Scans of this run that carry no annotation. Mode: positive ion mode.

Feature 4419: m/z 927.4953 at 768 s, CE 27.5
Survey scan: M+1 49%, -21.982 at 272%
strong (>30%): 286.990
medium (5-30%): 819.838
weak (<5%): 108.117 251.215 445.521 653.122 710.724

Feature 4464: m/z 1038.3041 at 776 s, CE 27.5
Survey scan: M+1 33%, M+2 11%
strong (>30%): 58.275 69.865 70.585 73.604 79.748 91.808 91.813 112.835 132.462 151.276 191.455 320.874 340.004

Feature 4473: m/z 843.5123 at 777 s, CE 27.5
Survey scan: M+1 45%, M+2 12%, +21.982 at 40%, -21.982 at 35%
strong (>30%): 120.966 184.073 337.273 387.289 409.273 457.231 507.247
medium (5-30%): 169.013 302.696 339.285 359.254 407.257 554.901 616.714

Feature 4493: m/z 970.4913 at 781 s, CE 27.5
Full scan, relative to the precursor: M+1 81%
strong (>30%): 102.128
weak (<5%): 60.081

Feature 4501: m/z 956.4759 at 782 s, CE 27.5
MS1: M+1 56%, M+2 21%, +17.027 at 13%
strong (>30%): 88.112

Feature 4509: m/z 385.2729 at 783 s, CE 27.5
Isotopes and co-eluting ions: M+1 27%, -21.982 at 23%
strong (>30%): 67.054 79.054 81.070 91.054 93.070 95.085 107.085 109.101 119.085 131.086 385.277
medium (5-30%): 121.101 129.070 147.065

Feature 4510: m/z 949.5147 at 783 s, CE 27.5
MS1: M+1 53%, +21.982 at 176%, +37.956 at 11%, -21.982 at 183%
strong (>30%): 349.005
medium (5-30%): 176.992 195.002 349.045 601.515
weak (<5%): 86.914 88.030 95.085 200.043 256.959 330.995 497.334 617.019 698.987

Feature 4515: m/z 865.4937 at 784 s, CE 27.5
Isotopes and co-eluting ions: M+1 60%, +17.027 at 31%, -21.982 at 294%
strong (>30%): 865.495
medium (5-30%): 51.956 195.165 198.942 256.077 280.693 406.848 463.220 473.862 509.201 527.213 809.997

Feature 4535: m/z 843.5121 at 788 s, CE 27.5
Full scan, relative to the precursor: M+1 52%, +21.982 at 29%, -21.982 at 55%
strong (>30%): 120.966 184.073 339.289 385.273 407.255 459.247 505.232
medium (5-30%): 81.070 195.003 337.273 361.271 387.295 457.229 507.243

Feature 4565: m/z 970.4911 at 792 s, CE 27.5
strong (>30%): 102.128
weak (<5%): 60.081

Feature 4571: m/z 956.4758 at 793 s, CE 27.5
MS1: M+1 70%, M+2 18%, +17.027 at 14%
strong (>30%): 88.112
weak (<5%): 85.061 132.056 197.166 332.963 333.800 354.040 907.165 948.002

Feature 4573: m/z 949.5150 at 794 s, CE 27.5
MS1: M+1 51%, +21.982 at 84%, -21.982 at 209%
strong (>30%): 349.005
medium (5-30%): 176.992 195.003 256.959 330.994 601.518
weak (<5%): 109.101

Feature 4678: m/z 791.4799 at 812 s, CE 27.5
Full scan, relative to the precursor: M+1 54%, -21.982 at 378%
strong (>30%): 184.073 791.478
medium (5-30%): 111.140 148.952 185.076 204.936 210.947 435.188 453.199 463.219 481.228 527.440 550.281
weak (<5%): 56.087

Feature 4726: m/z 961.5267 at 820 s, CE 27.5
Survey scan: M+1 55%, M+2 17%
strong (>30%): 86.096 146.981 693.484
medium (5-30%): 100.963 141.876 195.808 239.113 336.763

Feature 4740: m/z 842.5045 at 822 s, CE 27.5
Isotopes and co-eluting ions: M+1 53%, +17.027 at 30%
strong (>30%): 86.096 162.955 184.073
medium (5-30%): 57.001 69.075 71.046 136.168 442.001 806.007

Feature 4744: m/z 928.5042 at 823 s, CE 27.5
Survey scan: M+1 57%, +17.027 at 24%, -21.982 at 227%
strong (>30%): 286.990 509.203 841.469
medium (5-30%): 51.914 219.811 279.890 366.906 394.415 487.286 785.085 851.664 870.494 919.894

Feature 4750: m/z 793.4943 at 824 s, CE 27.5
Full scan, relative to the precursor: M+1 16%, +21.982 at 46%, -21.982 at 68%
strong (>30%): 184.073 195.002
medium (5-30%): 599.502 621.482
weak (<5%): 81.070 95.085 123.117 129.954 418.075

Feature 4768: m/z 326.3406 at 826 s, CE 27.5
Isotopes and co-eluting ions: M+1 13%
strong (>30%): 98.984 326.341
medium (5-30%): 174.992
weak (<5%): 71.085 74.060 116.994 220.906 244.010 244.046 262.059

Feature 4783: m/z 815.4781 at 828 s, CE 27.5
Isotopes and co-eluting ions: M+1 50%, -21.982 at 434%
strong (>30%): 198.974
medium (5-30%): 184.073 216.984 339.289 340.293 361.273 815.479
weak (<5%): 81.070 121.101 146.982 422.305 483.412 486.910 698.658

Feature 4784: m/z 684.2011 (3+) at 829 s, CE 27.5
strong (>30%): 239.094 355.069 359.028 383.243 429.087 495.407
medium (5-30%): 91.810 98.231 109.101 184.072 759.477 930.496 1565.365 1785.751

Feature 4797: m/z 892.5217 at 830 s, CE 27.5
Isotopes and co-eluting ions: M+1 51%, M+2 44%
strong (>30%): 86.096 162.955
medium (5-30%): 139.875 184.073 429.476 481.281 523.867 643.353

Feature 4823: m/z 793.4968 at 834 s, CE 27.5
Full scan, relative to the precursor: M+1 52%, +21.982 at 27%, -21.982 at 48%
strong (>30%): 184.073 195.003
medium (5-30%): 599.500 621.485
weak (<5%): 185.076

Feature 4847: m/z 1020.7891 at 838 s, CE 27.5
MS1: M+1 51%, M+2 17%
strong (>30%): 307.262 309.278
medium (5-30%): 72.973 87.044 347.105
weak (<5%): 58.917

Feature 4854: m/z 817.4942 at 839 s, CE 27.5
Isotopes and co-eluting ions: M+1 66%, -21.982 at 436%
strong (>30%): 817.495
medium (5-30%): 124.937 184.073 198.974 461.203 463.219 479.214 481.230
weak (<5%): 142.947 162.955 176.992 337.273 398.028 568.625

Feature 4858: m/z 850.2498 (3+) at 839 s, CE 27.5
strong (>30%): 184.073 355.069
medium (5-30%): 91.812 299.060 359.028
weak (<5%): 91.807 285.010 371.103 429.086 573.490 832.576 1185.054 1863.198 2435.639

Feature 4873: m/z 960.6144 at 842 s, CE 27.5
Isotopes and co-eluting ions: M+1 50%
strong (>30%): 170.081 188.091 337.273 339.289
medium (5-30%): 184.073 817.492
weak (<5%): 83.086 95.085 109.101 152.070 279.813 323.914 549.924 922.694

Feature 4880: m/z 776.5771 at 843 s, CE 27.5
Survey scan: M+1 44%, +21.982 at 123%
strong (>30%): 184.073
medium (5-30%): 146.981 339.283 340.290 593.450
weak (<5%): 86.096 337.273 338.277 341.294

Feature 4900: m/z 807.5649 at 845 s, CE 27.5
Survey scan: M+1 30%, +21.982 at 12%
strong (>30%): 184.073
medium (5-30%): 185.077 186.078
weak (<5%): 86.096 623.500

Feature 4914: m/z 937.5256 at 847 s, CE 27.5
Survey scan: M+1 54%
strong (>30%): 86.096 146.982 669.484
medium (5-30%): 184.073 217.070 220.936 306.100 342.227 699.277 793.475 817.489
weak (<5%): 169.921

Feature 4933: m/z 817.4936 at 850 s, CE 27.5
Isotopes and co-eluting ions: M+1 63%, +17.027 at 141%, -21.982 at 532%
strong (>30%): 184.073 817.495
medium (5-30%): 124.937 176.992 461.201 463.218 479.211 481.232
weak (<5%): 86.096 142.947 242.964 339.292 340.295 701.362

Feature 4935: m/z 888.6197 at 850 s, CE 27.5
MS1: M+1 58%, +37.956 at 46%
strong (>30%): 184.073
medium (5-30%): 86.096

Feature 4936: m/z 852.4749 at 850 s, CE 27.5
strong (>30%): 86.096 146.982 669.484
medium (5-30%): 184.073 647.502 793.477
weak (<5%): 67.054 81.070 93.070 95.086 465.238 513.237 670.483 765.444

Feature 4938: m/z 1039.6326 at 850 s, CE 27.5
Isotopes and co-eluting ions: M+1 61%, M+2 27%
strong (>30%): 86.096 146.981 669.485
medium (5-30%): 604.112 647.500 670.486 689.658 793.473 913.383

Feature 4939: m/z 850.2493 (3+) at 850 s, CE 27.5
strong (>30%): 184.073 355.069
medium (5-30%): 299.060 359.028 371.100 429.089
weak (<5%): 86.096 91.057 167.055 285.009 297.083 373.079 832.587 1557.205

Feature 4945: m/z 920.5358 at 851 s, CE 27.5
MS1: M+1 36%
strong (>30%): 86.096 146.981 669.484
medium (5-30%): 184.072 647.504 793.478
weak (<5%): 58.005 97.869 119.057 320.294 488.792 521.396 657.244 907.294

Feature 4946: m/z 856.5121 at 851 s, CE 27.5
strong (>30%): 184.073 207.998
medium (5-30%): 86.096 120.966 185.077 671.501
weak (<5%): 110.021 146.982 186.077 649.520

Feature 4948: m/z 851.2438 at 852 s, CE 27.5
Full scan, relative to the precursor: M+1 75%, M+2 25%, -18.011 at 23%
strong (>30%): 184.073
medium (5-30%): 86.096 91.058 146.982 299.061 355.069 356.069 359.026 669.483
weak (<5%): 167.055 185.077 285.008 300.061 360.028

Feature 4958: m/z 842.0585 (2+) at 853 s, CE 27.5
strong (>30%): 184.073
medium (5-30%): 86.096 146.982 669.483 670.487
weak (<5%): 91.808 162.955 550.330

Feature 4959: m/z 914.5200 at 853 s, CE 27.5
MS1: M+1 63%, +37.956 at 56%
strong (>30%): 86.096 367.192 502.327 550.328
medium (5-30%): 146.981 184.072 268.708 286.033 575.201 586.282 628.709 634.280 647.502 868.511

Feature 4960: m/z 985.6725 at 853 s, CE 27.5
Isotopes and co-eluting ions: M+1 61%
strong (>30%): 184.073
weak (<5%): 86.096

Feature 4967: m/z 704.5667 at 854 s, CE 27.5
strong (>30%): 184.073
weak (<5%): 86.096 185.076 186.077

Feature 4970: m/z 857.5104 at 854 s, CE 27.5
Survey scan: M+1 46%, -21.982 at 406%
strong (>30%): 184.073 207.998
medium (5-30%): 86.096 120.966 185.077 186.078 672.498
weak (<5%): 81.070 146.982 209.001 502.328 550.324 650.520 805.297

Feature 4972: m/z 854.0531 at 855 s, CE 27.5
strong (>30%): 86.096 146.981 184.073 670.487
medium (5-30%): 87.100 147.985 648.506 669.484 671.490 794.478
weak (<5%): 81.070 93.070 95.085 649.508

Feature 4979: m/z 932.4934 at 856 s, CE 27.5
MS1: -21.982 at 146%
strong (>30%): 184.073
medium (5-30%): 86.096 502.330 550.330
weak (<5%): 104.107 119.108 146.981 185.077 273.998 285.999 304.012 305.012 309.278 551.329

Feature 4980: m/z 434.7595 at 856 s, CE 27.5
strong (>30%): 86.096 367.194
medium (5-30%): 163.016 319.192 337.204 368.199
weak (<5%): 71.086 87.100 125.000 181.026 185.102 260.920 394.304

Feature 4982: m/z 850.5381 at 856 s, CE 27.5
strong (>30%): 184.073
medium (5-30%): 86.096 91.058 285.010 299.061 355.069 359.026 502.328 503.333 550.329 551.330
weak (<5%): 104.107 163.015 223.063

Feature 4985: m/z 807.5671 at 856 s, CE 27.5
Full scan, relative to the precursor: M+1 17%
strong (>30%): 184.073
medium (5-30%): 185.077 623.502
weak (<5%): 81.070 86.096 95.086 186.078

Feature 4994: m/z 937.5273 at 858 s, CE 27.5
strong (>30%): 86.096 146.981 669.484
medium (5-30%): 290.031 647.503 670.486 793.477 852.551
weak (<5%): 71.073 184.074 513.239

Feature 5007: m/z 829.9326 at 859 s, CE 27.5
strong (>30%): 184.073
weak (<5%): 86.096

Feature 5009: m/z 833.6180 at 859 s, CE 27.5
strong (>30%): 184.073 185.077
medium (5-30%): 86.096 186.077
weak (<5%): 125.000 187.081

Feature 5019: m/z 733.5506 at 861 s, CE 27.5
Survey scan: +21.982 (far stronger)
strong (>30%): 184.073
medium (5-30%): 185.077 186.077
weak (<5%): 58.060 86.096 117.047 341.991

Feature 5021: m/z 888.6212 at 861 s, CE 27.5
strong (>30%): 184.073
weak (<5%): 86.096

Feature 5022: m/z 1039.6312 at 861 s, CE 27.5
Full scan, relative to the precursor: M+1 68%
strong (>30%): 86.096 146.982 669.484
medium (5-30%): 647.503 793.478
weak (<5%): 97.981 535.471 763.509 794.634 795.505 852.535 956.789

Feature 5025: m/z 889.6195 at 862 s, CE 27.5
strong (>30%): 184.073
medium (5-30%): 185.077
weak (<5%): 86.096

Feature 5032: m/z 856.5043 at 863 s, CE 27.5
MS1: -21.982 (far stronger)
strong (>30%): 184.073 207.998
medium (5-30%): 86.096 110.021 120.966 146.981 185.077 671.499
weak (<5%): 649.520 672.492

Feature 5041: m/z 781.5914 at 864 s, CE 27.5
strong (>30%): 184.073
medium (5-30%): 185.077
weak (<5%): 86.096

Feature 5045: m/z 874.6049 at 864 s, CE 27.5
strong (>30%): 184.073
weak (<5%): 86.096 102.127 104.107

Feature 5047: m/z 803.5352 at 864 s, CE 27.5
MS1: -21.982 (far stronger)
strong (>30%): 184.073
medium (5-30%): 86.096 146.982 620.472
weak (<5%): 185.077 619.467

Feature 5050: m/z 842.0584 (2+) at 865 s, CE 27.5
strong (>30%): 184.073
medium (5-30%): 86.096 146.982 669.481 670.486
weak (<5%): 91.810 185.076 793.473

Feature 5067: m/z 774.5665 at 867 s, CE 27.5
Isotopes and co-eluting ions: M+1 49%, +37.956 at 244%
strong (>30%): 184.073
medium (5-30%): 337.273 338.277 339.288 340.293
weak (<5%): 83.085 86.096 95.085

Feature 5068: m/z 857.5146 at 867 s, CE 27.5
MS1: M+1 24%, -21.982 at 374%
strong (>30%): 184.073
medium (5-30%): 185.077 207.998 283.018
weak (<5%): 86.096 120.966

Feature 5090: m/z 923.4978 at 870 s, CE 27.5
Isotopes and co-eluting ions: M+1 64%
strong (>30%): 298.993
medium (5-30%): 86.097 122.024 124.091 158.068 316.993 339.287 343.194 475.215

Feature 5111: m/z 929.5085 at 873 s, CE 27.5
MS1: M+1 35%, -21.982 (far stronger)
strong (>30%): 286.990
medium (5-30%): 305.000 929.506
weak (<5%): 485.203

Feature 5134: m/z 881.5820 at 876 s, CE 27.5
strong (>30%): 184.073 283.018
medium (5-30%): 185.077 313.273 599.503 621.484
weak (<5%): 86.096 95.085 203.052 265.008 284.021

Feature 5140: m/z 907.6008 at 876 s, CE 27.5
strong (>30%): 283.018
medium (5-30%): 184.073 339.288 647.499
weak (<5%): 81.070 95.085 203.052 265.008 625.516

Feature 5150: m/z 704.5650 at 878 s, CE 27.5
strong (>30%): 184.073
medium (5-30%): 185.077
weak (<5%): 86.096 186.078

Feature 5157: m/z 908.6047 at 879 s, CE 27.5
strong (>30%): 283.018
medium (5-30%): 184.073 284.022 626.521 648.502
weak (<5%): 81.070 203.053 265.007 339.288 340.292 647.501

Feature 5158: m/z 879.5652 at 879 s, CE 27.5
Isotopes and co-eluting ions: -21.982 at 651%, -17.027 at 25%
strong (>30%): 184.073
weak (<5%): 86.096 314.278

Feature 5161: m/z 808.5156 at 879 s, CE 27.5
strong (>30%): 184.073
medium (5-30%): 185.077 186.077
weak (<5%): 86.096 623.502

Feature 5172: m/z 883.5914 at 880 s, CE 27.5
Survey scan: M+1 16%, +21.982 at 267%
strong (>30%): 184.073
medium (5-30%): 86.096 185.077 186.077 283.018 284.021
weak (<5%): 285.022

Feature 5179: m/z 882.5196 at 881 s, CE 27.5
strong (>30%): 184.073
medium (5-30%): 185.077 283.018
weak (<5%): 86.096 186.077 207.998

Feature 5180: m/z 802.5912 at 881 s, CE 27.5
strong (>30%): 146.982 184.073 619.468
medium (5-30%): 86.096 597.486 743.459
weak (<5%): 311.257 489.237 620.470

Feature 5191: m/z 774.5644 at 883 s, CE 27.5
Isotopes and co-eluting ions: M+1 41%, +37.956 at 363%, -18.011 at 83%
strong (>30%): 184.073

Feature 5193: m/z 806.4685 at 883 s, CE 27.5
strong (>30%): 184.073
medium (5-30%): 185.076
weak (<5%): 86.096

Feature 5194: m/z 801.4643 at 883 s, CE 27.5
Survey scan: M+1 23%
strong (>30%): 184.073
medium (5-30%): 146.981 179.982 185.076 619.468
weak (<5%): 86.097 339.288

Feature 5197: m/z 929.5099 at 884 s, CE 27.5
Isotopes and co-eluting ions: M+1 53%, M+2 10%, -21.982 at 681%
strong (>30%): 286.990
medium (5-30%): 305.002 652.541 929.505
weak (<5%): 651.532

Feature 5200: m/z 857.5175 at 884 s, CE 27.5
strong (>30%): 184.073
medium (5-30%): 185.077 283.018
weak (<5%): 86.096

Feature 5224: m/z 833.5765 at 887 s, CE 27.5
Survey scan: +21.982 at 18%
strong (>30%): 184.073
medium (5-30%): 86.096 185.076 186.077
weak (<5%): 187.081 649.521

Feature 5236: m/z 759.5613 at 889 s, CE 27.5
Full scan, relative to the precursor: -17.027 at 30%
strong (>30%): 184.073 185.077
medium (5-30%): 86.096 186.077
weak (<5%): 187.081 299.061

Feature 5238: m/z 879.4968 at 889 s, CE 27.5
strong (>30%): 86.096 146.981 184.073 286.990 696.504
medium (5-30%): 305.000 602.523 695.499 879.492
weak (<5%): 81.070 95.085 461.204 601.514 792.454

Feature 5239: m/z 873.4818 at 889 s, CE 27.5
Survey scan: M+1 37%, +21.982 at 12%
strong (>30%): 298.991
medium (5-30%): 71.086 164.862 184.073 313.272 316.994 337.203 473.197

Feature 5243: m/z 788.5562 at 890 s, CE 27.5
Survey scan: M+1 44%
strong (>30%): 184.073
weak (<5%): 86.096 647.502

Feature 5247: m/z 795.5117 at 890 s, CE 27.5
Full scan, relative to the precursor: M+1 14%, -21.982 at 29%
strong (>30%): 184.073
medium (5-30%): 86.096 162.955 185.077 186.077
weak (<5%): 337.272 457.233

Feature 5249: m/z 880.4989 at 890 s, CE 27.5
strong (>30%): 184.073
medium (5-30%): 86.096
weak (<5%): 286.990

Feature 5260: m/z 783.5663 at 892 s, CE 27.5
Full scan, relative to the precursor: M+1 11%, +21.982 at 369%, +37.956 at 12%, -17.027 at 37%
strong (>30%): 184.073
medium (5-30%): 95.086 185.077 186.077 313.273 599.503 643.467
weak (<5%): 57.070 71.085 81.070 86.096 105.069 120.966 164.008

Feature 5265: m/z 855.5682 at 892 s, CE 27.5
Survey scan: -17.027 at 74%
strong (>30%): 184.073
weak (<5%): 86.096

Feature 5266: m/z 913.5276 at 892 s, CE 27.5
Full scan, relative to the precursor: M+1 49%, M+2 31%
strong (>30%): 86.096 146.982 645.484
medium (5-30%): 184.073 290.032 623.498 769.475 828.552
weak (<5%): 102.127 400.774 549.821 646.486 777.333

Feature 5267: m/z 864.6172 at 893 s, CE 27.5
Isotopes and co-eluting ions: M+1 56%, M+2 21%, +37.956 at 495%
strong (>30%): 184.073
medium (5-30%): 86.096
weak (<5%): 146.982 596.469

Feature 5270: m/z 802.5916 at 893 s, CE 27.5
strong (>30%): 184.073
medium (5-30%): 86.096 146.981 619.468

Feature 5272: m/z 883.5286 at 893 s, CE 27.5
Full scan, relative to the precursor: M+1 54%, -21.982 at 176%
strong (>30%): 184.073 283.018
medium (5-30%): 81.070 185.076 601.518
weak (<5%): 86.096 95.085 186.077 203.053 265.008 284.023 623.499

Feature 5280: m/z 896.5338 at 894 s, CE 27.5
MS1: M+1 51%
strong (>30%): 86.096 146.981 645.483
medium (5-30%): 184.073 337.274 769.471 828.547
weak (<5%): 54.061 109.101 162.954 444.220 774.587

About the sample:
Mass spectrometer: Thermo Q Exactive Orbitrap
Sample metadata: run type: pooled QC; method: positive mode; sample source: Heart; genotype: CHCHD10 S55L Het; chromatography: Reversed phase; Imtakt Cadenza CD-C18 (150 x 2.1mm, 3um); material: Heart
Project: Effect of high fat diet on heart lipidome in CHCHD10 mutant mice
